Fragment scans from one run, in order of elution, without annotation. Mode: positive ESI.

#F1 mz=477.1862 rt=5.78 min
<peaks>
411.128 : 125
431.154 : 234
436.158 : 121
449.165 : 365
450.166 : 115
454.170 : 982
455.179 : 311
472.182 : 1000
473.184 : 217
474.175 : 120
</peaks>

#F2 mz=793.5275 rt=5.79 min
<peaks>
117.093 : 38
257.106 : 28
454.695 : 32
482.347 : 28
595.261 : 31
693.465 : 147
771.244 : 38
790.597 : 30
791.543 : 31
793.530 : 1000
</peaks>

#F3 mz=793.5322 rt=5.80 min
<peaks>
184.071 : 33
560.119 : 30
693.473 : 63
694.481 : 51
789.423 : 30
790.407 : 48
790.575 : 30
791.400 : 30
791.816 : 30
793.527 : 1000
</peaks>

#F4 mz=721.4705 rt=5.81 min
<peaks>
385.188 : 46
437.251 : 36
550.287 : 46
638.364 : 36
661.454 : 49
718.315 : 51
719.325 : 53
719.428 : 48
719.517 : 42
721.474 : 1000
</peaks>

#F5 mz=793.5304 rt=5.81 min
<peaks>
121.103 : 27
291.196 : 32
623.261 : 23
693.476 : 98
694.492 : 24
715.522 : 36
773.484 : 25
789.573 : 24
791.425 : 22
793.531 : 1000
</peaks>

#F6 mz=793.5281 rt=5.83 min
<peaks>
133.097 : 17
361.149 : 17
593.371 : 17
611.269 : 17
693.479 : 82
694.479 : 33
789.398 : 20
790.389 : 19
791.432 : 37
793.530 : 1000
</peaks>

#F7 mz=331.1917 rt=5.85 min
<peaks>
147.849 : 66
271.233 : 75
279.164 : 140
288.166 : 73
297.170 : 102
319.684 : 1000
320.182 : 140
320.684 : 78
328.684 : 565
329.688 : 71
</peaks>

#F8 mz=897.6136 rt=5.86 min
<peaks>
274.958 : 24
551.322 : 26
555.276 : 23
674.415 : 30
813.459 : 25
814.469 : 35
851.622 : 23
873.320 : 23
893.660 : 33
897.610 : 1000
</peaks>

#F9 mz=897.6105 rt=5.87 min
<peaks>
229.012 : 15
588.669 : 15
615.187 : 17
795.312 : 16
814.469 : 20
893.541 : 16
893.661 : 27
894.454 : 14
894.670 : 27
897.609 : 1000
</peaks>

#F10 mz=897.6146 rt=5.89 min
<peaks>
108.091 : 14
117.085 : 16
559.263 : 14
597.279 : 20
743.388 : 15
775.691 : 14
815.464 : 14
893.680 : 17
895.517 : 38
897.612 : 1000
</peaks>

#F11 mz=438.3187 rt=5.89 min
<peaks>
103.075 : 236
117.090 : 1000
175.131 : 659
233.179 : 259
393.119 : 164
395.126 : 164
411.129 : 941
413.142 : 282
431.157 : 182
433.190 : 168
</peaks>

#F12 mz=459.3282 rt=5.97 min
<peaks>
379.160 : 38
397.173 : 45
415.181 : 120
415.357 : 98
433.201 : 104
442.669 : 48
457.294 : 67
457.341 : 45
457.377 : 37
459.329 : 1000
</peaks>

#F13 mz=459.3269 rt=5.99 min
<peaks>
89.058 : 48
133.087 : 36
153.090 : 43
177.111 : 41
415.176 : 58
415.356 : 87
433.191 : 60
443.357 : 26
457.364 : 45
459.330 : 1000
</peaks>

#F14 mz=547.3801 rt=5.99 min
<peaks>
357.225 : 54
371.242 : 35
383.209 : 46
388.305 : 62
389.311 : 34
401.219 : 73
521.286 : 34
545.346 : 34
545.397 : 37
547.380 : 1000
</peaks>

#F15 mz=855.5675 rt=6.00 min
<peaks>
851.607 : 44
852.580 : 40
853.588 : 288
855.565 : 1000
</peaks>

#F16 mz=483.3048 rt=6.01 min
<peaks>
85.100 : 133
89.061 : 115
133.084 : 116
141.158 : 106
177.111 : 122
457.178 : 62
480.296 : 107
480.797 : 124
481.295 : 62
483.303 : 1000
</peaks>

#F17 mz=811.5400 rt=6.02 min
<peaks>
89.060 : 7
790.549 : 6
807.584 : 28
808.594 : 25
809.425 : 9
809.548 : 9
811.540 : 1000
</peaks>

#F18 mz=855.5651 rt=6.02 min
<peaks>
85.100 : 8
133.086 : 10
529.317 : 11
684.840 : 9
851.488 : 10
851.566 : 70
852.579 : 40
853.472 : 8
853.581 : 195
855.566 : 1000
</peaks>

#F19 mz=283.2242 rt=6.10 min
<peaks>
83.085 : 39
85.100 : 30
137.132 : 35
144.057 : 23
169.048 : 27
183.081 : 22
249.042 : 25
252.121 : 22
262.057 : 27
283.225 : 1000
</peaks>

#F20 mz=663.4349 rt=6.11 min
<peaks>
95.084 : 37
163.110 : 40
184.075 : 73
223.130 : 136
475.334 : 64
629.378 : 37
660.450 : 39
661.329 : 41
661.445 : 84
663.429 : 1000
</peaks>

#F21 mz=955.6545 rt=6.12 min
<peaks>
335.167 : 14
401.232 : 46
451.186 : 15
465.213 : 15
481.188 : 38
613.273 : 17
653.391 : 15
951.705 : 18
952.584 : 14
955.655 : 1000
</peaks>

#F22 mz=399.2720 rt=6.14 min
<peaks>
115.957 : 176
133.970 : 215
336.989 : 78
339.179 : 60
376.001 : 82
377.001 : 112
378.002 : 144
397.207 : 66
397.274 : 58
399.270 : 1000
</peaks>

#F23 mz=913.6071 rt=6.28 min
<peaks>
89.059 : 7
401.236 : 8
425.160 : 6
559.289 : 9
909.614 : 89
909.741 : 9
910.503 : 7
910.627 : 66
911.629 : 131
913.607 : 1000
</peaks>

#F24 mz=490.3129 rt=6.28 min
<peaks>
85.097 : 49
89.058 : 91
133.086 : 51
144.073 : 42
177.113 : 73
413.328 : 44
487.300 : 172
487.803 : 69
488.311 : 130
490.310 : 1000
</peaks>

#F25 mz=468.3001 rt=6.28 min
<peaks>
85.100 : 38
89.059 : 123
133.085 : 117
141.166 : 44
177.109 : 29
391.352 : 33
465.296 : 146
465.791 : 193
466.296 : 111
468.297 : 1000
</peaks>

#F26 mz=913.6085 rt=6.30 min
<peaks>
199.144 : 10
337.138 : 11
401.235 : 16
481.199 : 11
909.611 : 243
910.619 : 143
910.756 : 10
911.511 : 11
911.629 : 132
913.607 : 1000
</peaks>

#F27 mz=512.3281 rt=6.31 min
<peaks>
89.058 : 96
133.086 : 120
177.110 : 49
199.127 : 35
221.139 : 44
501.835 : 43
509.316 : 184
509.821 : 102
510.323 : 48
512.325 : 1000
</peaks>

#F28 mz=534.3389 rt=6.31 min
<peaks>
89.059 : 65
133.084 : 38
177.110 : 40
523.344 : 35
523.852 : 53
531.331 : 203
531.385 : 52
531.839 : 93
532.357 : 80
534.338 : 1000
</peaks>

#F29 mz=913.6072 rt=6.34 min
<peaks>
89.057 : 6
909.616 : 76
910.620 : 53
911.620 : 21
913.608 : 1000
</peaks>

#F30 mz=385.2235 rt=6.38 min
<peaks>
138.033 : 148
147.037 : 174
160.045 : 133
182.059 : 119
204.071 : 117
205.015 : 123
249.041 : 131
301.130 : 300
381.122 : 78
385.223 : 1000
</peaks>

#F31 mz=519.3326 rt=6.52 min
<peaks>
133.088 : 46
516.325 : 61
516.825 : 68
517.370 : 1000
519.333 : 574
</peaks>

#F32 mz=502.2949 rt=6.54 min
<peaks>
115.075 : 129
141.164 : 206
146.111 : 215
231.115 : 183
249.041 : 161
432.220 : 183
499.364 : 208
499.762 : 138
500.305 : 486
502.300 : 1000
</peaks>

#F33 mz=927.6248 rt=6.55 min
<peaks>
85.100 : 7
115.076 : 13
468.273 : 8
543.291 : 11
622.031 : 8
653.452 : 12
923.647 : 43
924.638 : 21
925.636 : 36
927.624 : 1000
</peaks>

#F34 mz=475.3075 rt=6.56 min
<peaks>
85.100 : 71
115.076 : 52
133.088 : 62
472.295 : 91
472.797 : 97
473.345 : 911
475.307 : 1000
</peaks>

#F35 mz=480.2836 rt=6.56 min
<peaks>
85.099 : 245
99.112 : 122
117.091 : 118
204.071 : 130
283.174 : 123
293.069 : 134
379.205 : 138
439.318 : 129
478.323 : 252
480.283 : 1000
</peaks>

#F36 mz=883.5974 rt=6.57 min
<peaks>
89.062 : 7
879.593 : 32
879.646 : 26
880.552 : 9
880.622 : 20
881.478 : 6
881.607 : 13
883.598 : 1000
</peaks>

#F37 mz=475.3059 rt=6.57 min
<peaks>
115.074 : 48
117.087 : 45
133.087 : 44
209.189 : 111
250.187 : 57
267.198 : 59
472.302 : 93
472.804 : 121
473.343 : 1000
475.307 : 834
</peaks>

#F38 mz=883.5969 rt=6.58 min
<peaks>
216.146 : 7
225.028 : 7
249.054 : 7
353.170 : 6
879.585 : 27
880.550 : 8
880.637 : 15
881.508 : 8
881.580 : 25
883.596 : 1000
</peaks>

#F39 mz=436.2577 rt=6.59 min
<peaks>
85.100 : 107
99.118 : 79
147.036 : 88
160.988 : 87
205.017 : 108
353.178 : 86
371.191 : 94
421.352 : 81
434.265 : 88
436.257 : 1000
</peaks>

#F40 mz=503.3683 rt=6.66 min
<peaks>
87.044 : 160
108.086 : 646
117.090 : 503
137.105 : 244
146.111 : 135
166.125 : 147
175.132 : 237
233.174 : 219
443.339 : 101
501.342 : 1000
</peaks>

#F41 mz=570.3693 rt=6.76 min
<peaks>
85.100 : 72
99.115 : 49
117.093 : 50
133.086 : 88
141.162 : 52
553.425 : 42
567.365 : 64
567.861 : 55
568.385 : 51
570.368 : 1000
</peaks>

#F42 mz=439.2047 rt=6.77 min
<peaks>
279.082 : 79
398.177 : 87
399.183 : 41
414.193 : 92
416.188 : 1000
417.193 : 288
418.189 : 65
434.198 : 72
</peaks>

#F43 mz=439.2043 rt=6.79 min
<peaks>
279.085 : 47
398.180 : 109
414.192 : 58
416.188 : 1000
417.190 : 134
418.194 : 63
434.202 : 100
</peaks>

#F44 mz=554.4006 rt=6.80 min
<peaks>
108.085 : 671
117.090 : 1000
137.108 : 362
175.135 : 488
197.145 : 385
283.133 : 555
301.143 : 432
319.158 : 465
529.355 : 425
551.357 : 389
</peaks>

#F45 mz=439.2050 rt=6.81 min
<peaks>
109.103 : 54
133.082 : 71
398.176 : 114
416.188 : 1000
417.190 : 197
418.187 : 53
421.344 : 120
423.356 : 50
425.347 : 47
437.335 : 107
</peaks>

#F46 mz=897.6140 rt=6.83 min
<peaks>
85.100 : 8
141.164 : 9
184.072 : 16
288.089 : 6
363.167 : 6
387.219 : 10
443.356 : 7
893.659 : 23
894.653 : 10
897.612 : 1000
</peaks>

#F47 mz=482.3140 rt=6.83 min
<peaks>
81.070 : 34
89.058 : 95
123.076 : 34
175.130 : 38
189.162 : 46
201.167 : 39
479.306 : 110
479.796 : 61
480.324 : 71
482.314 : 1000
</peaks>

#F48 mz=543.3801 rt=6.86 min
<peaks>
81.030 : 276
117.091 : 656
157.103 : 230
175.131 : 386
186.125 : 1000
215.143 : 274
233.177 : 329
389.252 : 241
447.292 : 305
505.338 : 251
</peaks>

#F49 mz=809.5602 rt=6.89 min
<peaks>
184.077 : 8
395.378 : 7
396.363 : 7
496.323 : 8
805.534 : 9
805.601 : 20
806.604 : 10
807.531 : 17
807.572 : 10
809.560 : 1000
</peaks>

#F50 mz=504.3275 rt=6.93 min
<peaks>
89.056 : 25
133.085 : 52
166.090 : 31
188.102 : 27
232.126 : 24
493.332 : 38
501.375 : 225
501.819 : 44
502.375 : 96
504.328 : 1000
</peaks>

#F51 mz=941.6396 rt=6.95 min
<peaks>
133.085 : 7
261.044 : 5
465.332 : 16
466.337 : 9
495.354 : 6
937.572 : 7
937.688 : 24
938.714 : 11
941.639 : 1000
</peaks>

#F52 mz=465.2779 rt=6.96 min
<peaks>
89.060 : 63
138.031 : 145
147.036 : 127
160.047 : 99
182.059 : 126
204.076 : 62
205.013 : 91
249.046 : 55
367.168 : 153
465.278 : 1000
</peaks>

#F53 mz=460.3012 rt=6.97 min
<peaks>
166.088 : 33
232.130 : 32
439.357 : 32
440.358 : 36
457.294 : 77
457.351 : 90
457.793 : 98
458.305 : 47
458.349 : 69
460.302 : 1000
</peaks>

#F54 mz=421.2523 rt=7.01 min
<peaks>
89.059 : 100
138.032 : 106
147.036 : 85
160.046 : 125
182.057 : 66
204.073 : 159
205.012 : 71
235.088 : 66
323.143 : 269
421.252 : 1000
</peaks>

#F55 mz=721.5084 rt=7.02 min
<peaks>
718.557 : 6
721.508 : 1000
</peaks>

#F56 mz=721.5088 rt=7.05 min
<peaks>
718.561 : 7
721.508 : 1000
</peaks>

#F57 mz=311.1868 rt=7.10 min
<peaks>
85.102 : 119
160.042 : 34
160.989 : 81
178.997 : 122
205.014 : 219
213.077 : 85
222.020 : 35
249.041 : 219
293.066 : 160
311.187 : 1000
</peaks>

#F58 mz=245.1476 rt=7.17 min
<peaks>
85.100 : 298
125.025 : 264
134.026 : 112
147.036 : 176
160.991 : 255
179.001 : 391
205.015 : 1000
207.022 : 166
223.133 : 472
245.147 : 834
</peaks>

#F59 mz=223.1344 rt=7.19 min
<peaks>
85.101 : 169
116.966 : 112
134.974 : 81
146.937 : 67
158.979 : 102
160.990 : 210
178.999 : 359
203.020 : 80
205.015 : 1000
206.013 : 159
</peaks>

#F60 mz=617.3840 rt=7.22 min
<peaks>
89.058 : 83
133.085 : 80
267.941 : 70
331.952 : 65
393.971 : 66
477.987 : 65
540.003 : 122
558.017 : 51
615.723 : 124
617.383 : 1000
</peaks>

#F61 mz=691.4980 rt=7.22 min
<peaks>
115.073 : 20
174.968 : 15
291.216 : 12
393.195 : 12
527.312 : 19
672.910 : 14
688.422 : 13
688.475 : 20
689.497 : 16
691.497 : 1000
</peaks>

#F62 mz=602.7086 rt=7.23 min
<peaks>
81.030 : 48
89.058 : 90
117.090 : 65
133.085 : 96
186.124 : 113
389.250 : 46
447.296 : 51
600.707 : 77
601.046 : 124
602.706 : 1000
</peaks>

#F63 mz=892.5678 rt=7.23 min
<peaks>
89.058 : 12
144.077 : 14
166.091 : 14
182.058 : 17
204.073 : 16
889.098 : 11
889.547 : 21
890.084 : 187
890.589 : 209
892.566 : 1000
</peaks>

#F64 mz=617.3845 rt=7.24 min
<peaks>
274.930 : 172
455.988 : 133
475.992 : 158
477.986 : 195
540.006 : 381
558.020 : 194
599.011 : 170
602.332 : 132
613.921 : 146
617.383 : 1000
</peaks>

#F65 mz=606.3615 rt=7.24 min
<peaks>
602.704 : 121
603.041 : 305
603.377 : 236
603.444 : 1000
603.709 : 95
604.447 : 402
606.362 : 137
</peaks>

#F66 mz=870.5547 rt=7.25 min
<peaks>
89.058 : 15
133.083 : 13
177.113 : 13
182.057 : 11
859.565 : 15
867.557 : 23
868.072 : 208
868.574 : 246
870.553 : 1000
</peaks>

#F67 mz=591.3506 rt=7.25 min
<peaks>
108.086 : 89
117.090 : 146
137.107 : 82
175.133 : 179
588.033 : 695
588.366 : 1000
588.701 : 498
589.033 : 220
589.367 : 122
591.351 : 395
</peaks>

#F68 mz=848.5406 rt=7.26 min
<peaks>
89.058 : 20
133.084 : 22
177.112 : 14
838.054 : 10
838.548 : 9
845.531 : 17
846.062 : 221
846.565 : 219
848.541 : 1000
</peaks>

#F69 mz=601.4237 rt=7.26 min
<peaks>
117.090 : 1000
157.103 : 404
175.134 : 394
186.124 : 924
215.145 : 656
233.175 : 396
244.164 : 558
389.252 : 384
587.318 : 550
587.990 : 390
</peaks>

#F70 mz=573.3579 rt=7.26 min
<peaks>
89.059 : 105
133.086 : 70
166.092 : 51
177.111 : 83
182.059 : 46
188.104 : 79
205.015 : 38
571.351 : 81
571.688 : 82
573.356 : 1000
</peaks>

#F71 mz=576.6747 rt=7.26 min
<peaks>
89.059 : 105
177.110 : 63
182.058 : 81
205.017 : 79
573.355 : 764
573.690 : 1000
574.027 : 587
574.356 : 249
574.685 : 85
576.676 : 500
</peaks>

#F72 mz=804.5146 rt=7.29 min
<peaks>
89.059 : 19
133.085 : 22
177.112 : 20
265.162 : 11
793.525 : 11
794.023 : 15
801.504 : 13
802.035 : 222
802.538 : 220
804.514 : 1000
</peaks>

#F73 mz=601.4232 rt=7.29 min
<peaks>
117.090 : 589
157.103 : 483
186.124 : 1000
215.143 : 655
244.166 : 364
273.186 : 346
389.248 : 336
447.293 : 273
505.333 : 290
563.373 : 277
</peaks>

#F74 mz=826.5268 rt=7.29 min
<peaks>
89.060 : 27
133.083 : 25
166.088 : 22
799.969 : 23
815.534 : 22
823.518 : 37
823.577 : 75
824.048 : 195
824.551 : 214
826.527 : 1000
</peaks>

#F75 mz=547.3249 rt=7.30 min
<peaks>
138.032 : 124
160.046 : 142
204.069 : 113
205.019 : 131
544.004 : 801
544.341 : 1000
544.674 : 640
545.007 : 194
545.347 : 113
547.325 : 943
</peaks>

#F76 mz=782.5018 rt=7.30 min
<peaks>
89.059 : 18
133.085 : 29
177.112 : 16
771.513 : 14
772.519 : 12
779.493 : 25
779.547 : 23
780.023 : 219
780.524 : 201
782.501 : 1000
</peaks>

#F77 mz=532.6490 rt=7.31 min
<peaks>
89.058 : 125
133.084 : 109
160.044 : 147
204.071 : 108
529.330 : 520
529.665 : 841
529.998 : 523
530.336 : 188
530.371 : 105
532.649 : 1000
</peaks>

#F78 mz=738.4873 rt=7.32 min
<peaks>
89.059 : 309
133.085 : 470
177.113 : 309
221.136 : 218
243.152 : 135
727.985 : 114
735.469 : 132
735.525 : 192
735.994 : 981
736.497 : 1000
</peaks>

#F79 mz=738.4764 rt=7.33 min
<peaks>
89.059 : 32
133.085 : 33
177.112 : 37
221.139 : 21
727.485 : 27
727.985 : 20
735.518 : 22
735.997 : 204
736.497 : 191
738.474 : 1000
</peaks>

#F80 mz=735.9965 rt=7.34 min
<peaks>
89.059 : 162
133.085 : 212
177.112 : 80
727.483 : 94
727.984 : 130
732.432 : 100
732.931 : 110
733.431 : 96
734.022 : 116
735.996 : 1000
</peaks>

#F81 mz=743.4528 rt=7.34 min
<peaks>
138.031 : 84
147.038 : 98
160.043 : 143
182.060 : 127
204.071 : 142
226.086 : 76
739.478 : 1000
739.979 : 877
740.480 : 235
743.453 : 509
</peaks>

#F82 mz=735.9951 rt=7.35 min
<peaks>
89.059 : 177
133.087 : 194
177.112 : 141
710.418 : 205
710.921 : 301
727.979 : 121
732.428 : 528
732.934 : 426
733.434 : 355
735.997 : 1000
</peaks>

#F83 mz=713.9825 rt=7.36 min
<peaks>
89.058 : 195
133.085 : 183
177.113 : 150
688.402 : 151
705.468 : 130
705.969 : 118
710.418 : 262
710.921 : 376
711.422 : 138
713.983 : 1000
</peaks>

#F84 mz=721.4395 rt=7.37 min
<peaks>
160.046 : 173
182.059 : 183
204.071 : 181
205.015 : 124
717.464 : 973
717.965 : 913
718.467 : 282
718.968 : 136
719.496 : 230
721.440 : 1000
</peaks>

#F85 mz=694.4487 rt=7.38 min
<peaks>
89.059 : 24
133.085 : 21
177.113 : 18
683.460 : 39
683.958 : 23
691.442 : 21
691.494 : 18
691.971 : 192
692.472 : 146
694.448 : 1000
</peaks>

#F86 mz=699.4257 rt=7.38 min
<peaks>
138.032 : 173
147.038 : 112
160.044 : 128
182.057 : 163
204.071 : 216
695.452 : 547
695.953 : 833
696.452 : 264
696.959 : 103
699.426 : 1000
</peaks>

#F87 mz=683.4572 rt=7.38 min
<peaks>
89.058 : 372
133.085 : 374
177.112 : 284
221.138 : 207
679.421 : 251
679.923 : 1000
680.421 : 935
680.924 : 555
681.429 : 233
683.454 : 240
</peaks>

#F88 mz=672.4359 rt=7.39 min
<peaks>
89.059 : 31
133.085 : 22
177.112 : 21
221.139 : 14
661.443 : 36
661.946 : 21
669.428 : 24
669.955 : 163
670.457 : 123
672.435 : 1000
</peaks>

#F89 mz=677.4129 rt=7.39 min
<peaks>
147.036 : 104
160.045 : 190
182.058 : 173
204.071 : 126
205.015 : 113
673.438 : 328
673.941 : 644
674.440 : 166
675.469 : 112
677.413 : 1000
</peaks>

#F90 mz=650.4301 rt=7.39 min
<peaks>
89.059 : 63
117.090 : 31
133.085 : 54
177.111 : 55
221.137 : 39
647.415 : 36
647.470 : 42
647.944 : 117
648.445 : 93
650.421 : 1000
</peaks>

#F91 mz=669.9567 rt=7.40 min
<peaks>
89.059 : 184
133.085 : 173
177.113 : 148
661.444 : 153
661.946 : 178
666.391 : 268
666.892 : 170
667.401 : 129
667.476 : 101
669.956 : 1000
</peaks>

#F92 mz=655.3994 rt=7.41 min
<peaks>
133.084 : 65
138.031 : 73
160.047 : 98
182.058 : 135
186.124 : 85
204.071 : 102
651.428 : 124
651.928 : 476
652.431 : 148
655.401 : 1000
</peaks>

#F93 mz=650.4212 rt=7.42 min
<peaks>
89.058 : 22
117.090 : 23
133.085 : 28
329.177 : 24
639.427 : 39
639.932 : 28
647.411 : 27
647.944 : 134
648.445 : 93
650.422 : 1000
</peaks>

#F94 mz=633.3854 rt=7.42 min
<peaks>
138.031 : 70
147.038 : 104
160.046 : 110
182.058 : 104
204.072 : 104
205.014 : 81
629.913 : 362
630.416 : 148
631.441 : 99
633.386 : 1000
</peaks>

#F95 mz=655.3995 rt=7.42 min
<peaks>
117.090 : 103
160.046 : 175
179.117 : 110
182.059 : 225
186.125 : 149
208.137 : 108
651.426 : 168
651.924 : 379
652.425 : 166
655.400 : 1000
</peaks>

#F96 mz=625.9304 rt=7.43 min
<peaks>
89.058 : 204
133.084 : 250
177.112 : 224
221.136 : 108
617.417 : 305
617.921 : 225
622.029 : 501
623.033 : 1000
624.032 : 195
625.930 : 882
</peaks>

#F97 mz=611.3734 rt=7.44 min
<peaks>
89.060 : 59
138.032 : 86
147.036 : 66
160.045 : 147
182.058 : 116
204.072 : 97
329.176 : 60
607.901 : 348
608.407 : 111
611.372 : 1000
</peaks>

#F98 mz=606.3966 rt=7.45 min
<peaks>
89.059 : 27
133.085 : 40
177.112 : 24
221.138 : 13
595.404 : 35
595.907 : 27
603.387 : 22
603.917 : 91
604.420 : 72
606.395 : 1000
</peaks>

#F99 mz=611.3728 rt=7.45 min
<peaks>
138.031 : 98
147.039 : 72
160.047 : 111
182.058 : 99
204.072 : 122
329.176 : 138
567.406 : 68
607.900 : 389
608.403 : 118
611.373 : 1000
</peaks>

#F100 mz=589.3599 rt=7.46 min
<peaks>
138.032 : 90
147.037 : 111
160.045 : 146
182.058 : 156
204.072 : 116
205.014 : 60
249.042 : 52
585.885 : 179
586.380 : 73
589.359 : 1000
</peaks>

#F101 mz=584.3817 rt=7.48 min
<peaks>
89.058 : 24
133.085 : 34
177.110 : 24
182.061 : 14
573.391 : 21
573.894 : 26
581.374 : 26
581.902 : 48
582.406 : 35
584.383 : 1000
</peaks>

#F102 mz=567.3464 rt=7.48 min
<peaks>
138.031 : 60
147.037 : 75
160.045 : 85
182.057 : 86
204.072 : 72
205.016 : 60
455.218 : 55
563.874 : 115
564.375 : 49
567.347 : 1000
</peaks>

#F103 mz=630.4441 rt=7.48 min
<peaks>
117.089 : 567
186.124 : 948
215.146 : 716
244.167 : 557
273.186 : 458
389.250 : 481
447.293 : 509
505.331 : 440
628.409 : 1000
628.907 : 571
</peaks>

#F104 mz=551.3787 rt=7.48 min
<peaks>
89.059 : 1000
133.085 : 612
144.077 : 270
166.089 : 514
177.112 : 300
188.102 : 410
210.117 : 329
232.129 : 334
439.752 : 229
548.345 : 671
</peaks>

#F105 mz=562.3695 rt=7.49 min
<peaks>
89.059 : 24
133.085 : 34
177.111 : 20
439.250 : 12
551.378 : 40
551.880 : 28
559.358 : 21
559.889 : 45
560.391 : 47
562.370 : 1000
</peaks>

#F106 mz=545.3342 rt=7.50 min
<peaks>
138.033 : 64
147.038 : 106
160.045 : 105
182.058 : 120
204.072 : 96
205.016 : 46
249.043 : 52
433.210 : 59
542.364 : 42
545.332 : 1000
</peaks>

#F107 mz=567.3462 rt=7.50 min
<peaks>
138.032 : 53
147.035 : 43
160.045 : 86
182.058 : 50
204.071 : 137
205.011 : 38
563.879 : 79
564.371 : 43
565.383 : 31
567.346 : 1000
</peaks>

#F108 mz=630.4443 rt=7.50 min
<peaks>
117.091 : 402
157.103 : 474
175.133 : 491
186.124 : 1000
215.144 : 715
244.167 : 392
273.187 : 361
447.289 : 328
628.405 : 585
628.909 : 367
</peaks>

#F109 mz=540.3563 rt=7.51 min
<peaks>
89.058 : 30
133.085 : 28
177.112 : 20
188.104 : 18
529.367 : 34
529.869 : 26
537.348 : 28
537.874 : 25
538.376 : 23
540.356 : 1000
</peaks>

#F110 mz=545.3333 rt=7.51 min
<peaks>
89.059 : 41
138.033 : 96
147.037 : 64
160.045 : 149
182.059 : 76
204.071 : 75
205.014 : 58
541.861 : 59
542.361 : 47
545.333 : 1000
</peaks>

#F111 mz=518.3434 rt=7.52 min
<peaks>
89.059 : 32
133.086 : 33
177.113 : 36
188.103 : 17
395.225 : 25
507.351 : 27
507.856 : 25
515.334 : 26
515.859 : 20
518.343 : 1000
</peaks>

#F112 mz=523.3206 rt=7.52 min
<peaks>
89.060 : 51
138.032 : 93
147.038 : 77
160.046 : 137
182.058 : 122
204.073 : 116
205.016 : 84
293.071 : 49
411.192 : 63
523.321 : 1000
</peaks>

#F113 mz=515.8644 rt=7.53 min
<peaks>
89.059 : 1000
133.087 : 684
166.092 : 458
210.115 : 388
232.129 : 400
254.140 : 443
395.227 : 726
395.730 : 405
507.353 : 561
507.857 : 514
</peaks>

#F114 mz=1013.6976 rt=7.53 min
<peaks>
1009.743 : 32
1010.746 : 10
1013.697 : 1000
</peaks>

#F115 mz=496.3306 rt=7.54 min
<peaks>
89.058 : 54
133.087 : 48
166.090 : 19
177.112 : 47
188.103 : 19
373.214 : 26
485.338 : 29
493.322 : 41
493.830 : 20
496.330 : 1000
</peaks>

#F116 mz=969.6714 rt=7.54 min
<peaks>
133.085 : 7
965.719 : 26
966.720 : 10
967.737 : 5
969.671 : 1000
</peaks>

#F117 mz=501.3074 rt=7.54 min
<peaks>
89.058 : 60
138.032 : 148
147.037 : 168
160.045 : 139
182.060 : 143
204.071 : 146
205.014 : 94
249.044 : 91
389.182 : 140
501.307 : 1000
</peaks>

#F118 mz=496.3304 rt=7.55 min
<peaks>
89.059 : 41
133.085 : 35
177.109 : 16
188.103 : 18
210.113 : 13
373.211 : 16
485.339 : 36
493.319 : 28
493.818 : 21
496.330 : 1000
</peaks>
